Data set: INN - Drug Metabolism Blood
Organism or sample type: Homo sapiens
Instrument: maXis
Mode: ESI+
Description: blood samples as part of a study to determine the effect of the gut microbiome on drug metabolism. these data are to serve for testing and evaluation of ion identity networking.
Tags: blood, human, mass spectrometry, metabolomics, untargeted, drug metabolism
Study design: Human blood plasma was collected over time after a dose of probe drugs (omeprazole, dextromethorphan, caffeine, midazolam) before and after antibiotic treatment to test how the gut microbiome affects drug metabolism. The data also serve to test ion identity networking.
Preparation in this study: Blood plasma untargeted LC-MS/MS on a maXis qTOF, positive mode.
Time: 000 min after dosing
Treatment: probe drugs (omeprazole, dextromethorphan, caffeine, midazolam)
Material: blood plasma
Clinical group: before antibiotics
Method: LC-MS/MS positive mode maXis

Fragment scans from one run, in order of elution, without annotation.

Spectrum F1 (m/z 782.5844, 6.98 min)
184.075:100

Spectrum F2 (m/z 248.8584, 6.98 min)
80.945:11 82.946:10 99.026:7 124.088:100 125.091:34 190.100:8 191.120:6 219.116:8 232.110:6 247.164:7

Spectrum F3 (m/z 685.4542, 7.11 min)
158.965:25 316.200:22 317.220:26 343.116:22 343.225:28 379.722:25 394.802:20 410.893:21 683.242:20 683.537:100

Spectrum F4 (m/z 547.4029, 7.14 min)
90.977:38 154.061:46 279.154:42 305.140:100 306.156:40 324.156:45 489.367:36 504.959:41 544.271:35 545.375:36

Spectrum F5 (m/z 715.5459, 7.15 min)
90.975:15 184.952:8 216.922:21 226.962:8 478.765:9 495.947:9 647.556:100 648.557:27 648.635:11 649.566:22

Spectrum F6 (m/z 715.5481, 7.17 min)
198.084:6 246.920:7 352.901:5 369.228:6 387.249:5 647.560:100 648.539:8 648.580:15 649.576:13 713.433:6

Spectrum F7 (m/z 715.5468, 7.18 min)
90.976:19 226.951:7 291.190:7 333.867:8 647.458:8 647.561:100 648.569:49 649.590:7 713.359:7 713.482:7

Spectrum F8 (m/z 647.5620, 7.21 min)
161.108:6 227.960:4 262.253:4 316.852:4 382.333:4 397.193:6 457.279:5 476.153:6 484.950:5 647.557:100

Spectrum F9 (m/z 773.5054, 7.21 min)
226.951:9 317.213:8 417.223:12 604.069:9 647.561:100 648.565:36 649.577:10 704.581:12 712.927:9 729.498:9

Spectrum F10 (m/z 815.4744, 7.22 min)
117.926:10 184.074:100 185.079:9 568.649:10 647.555:77 648.573:65 649.561:22 759.511:12 812.620:52 813.629:36

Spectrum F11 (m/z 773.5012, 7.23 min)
147.004:6 179.142:8 184.085:7 216.925:11 284.914:6 339.117:8 647.559:100 648.557:10 649.569:16 658.398:7

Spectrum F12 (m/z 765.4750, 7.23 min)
101.071:44 178.998:9 184.075:21 310.000:9 331.037:10 647.561:100 648.571:50 699.491:8 761.568:11 762.587:12

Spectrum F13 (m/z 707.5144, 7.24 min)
80.946:100 82.944:27 369.363:12 551.322:21 607.386:15 647.568:32 648.563:15 663.452:33 664.462:20 705.511:25

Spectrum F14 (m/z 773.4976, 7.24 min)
147.043:10 148.002:7 184.073:11 330.160:8 420.061:6 548.907:10 558.247:9 647.554:100 648.572:39 649.566:13

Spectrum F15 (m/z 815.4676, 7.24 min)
184.076:55 187.991:13 424.347:10 647.556:100 648.553:44 649.571:31 811.573:11 812.614:32 813.046:10 813.651:15

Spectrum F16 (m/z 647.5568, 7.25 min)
189.900:4 204.111:7 216.924:4 269.264:6 586.557:4 587.041:5 632.665:5 645.503:9 645.552:5 647.558:100

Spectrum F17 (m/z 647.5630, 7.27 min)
158.963:10 184.890:5 370.362:5 375.211:5 381.340:7 433.013:5 462.428:8 608.570:5 645.366:11 647.563:100

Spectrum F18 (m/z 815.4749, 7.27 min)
184.074:82 187.997:9 191.025:6 466.238:6 647.559:100 648.505:5 648.561:29 649.572:13 812.615:27 813.620:11

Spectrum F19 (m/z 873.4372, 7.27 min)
254.003:12 647.557:100 648.560:38 649.558:13 705.516:19 708.495:10 723.425:11 808.570:25 809.571:14 869.554:10

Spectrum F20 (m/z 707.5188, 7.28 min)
80.948:100 82.944:20 277.207:9 551.323:14 607.399:11 647.554:74 648.561:18 663.459:20 664.465:19 705.539:10

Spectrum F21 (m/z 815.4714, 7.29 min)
115.965:5 184.073:30 545.433:5 647.558:100 648.564:45 649.565:14 754.448:4 811.575:8 812.612:21 813.625:10

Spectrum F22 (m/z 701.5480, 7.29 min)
80.948:47 194.086:8 248.158:6 333.206:22 337.170:6 429.095:6 647.556:33 648.555:9 699.539:8 701.546:100

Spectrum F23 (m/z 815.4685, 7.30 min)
184.074:100 185.084:8 190.973:8 205.082:8 647.557:81 648.557:52 649.567:12 812.618:22 812.764:6 813.618:20

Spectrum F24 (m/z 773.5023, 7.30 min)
116.080:6 181.086:8 184.075:18 388.204:7 555.275:7 647.556:100 648.558:46 649.599:11 705.803:7 770.520:10

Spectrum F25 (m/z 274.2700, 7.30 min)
80.949:39 229.083:36 256.268:100

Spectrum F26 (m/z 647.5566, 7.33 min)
140.903:5 195.100:4 268.126:5 308.892:5 351.141:4 365.321:7 381.338:8 408.213:4 644.558:5 647.559:100

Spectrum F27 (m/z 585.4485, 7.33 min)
82.942:8 123.082:13 141.985:8 184.886:8 270.286:10 299.144:11 452.485:9 527.390:14 529.379:20 585.450:100

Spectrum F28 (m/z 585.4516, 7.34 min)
147.033:8 220.146:7 291.110:8 379.908:7 421.229:7 459.322:7 517.449:7 529.388:7 563.539:7 585.448:100

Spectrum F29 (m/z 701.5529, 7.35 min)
80.949:43 207.200:8 223.062:8 315.093:8 315.194:26 333.209:14 533.020:8 647.568:17 648.559:20 701.546:100

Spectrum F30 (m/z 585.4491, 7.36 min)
82.946:6 89.059:7 199.180:5 250.855:7 282.290:7 414.201:8 466.014:5 477.352:6 529.385:7 585.447:100
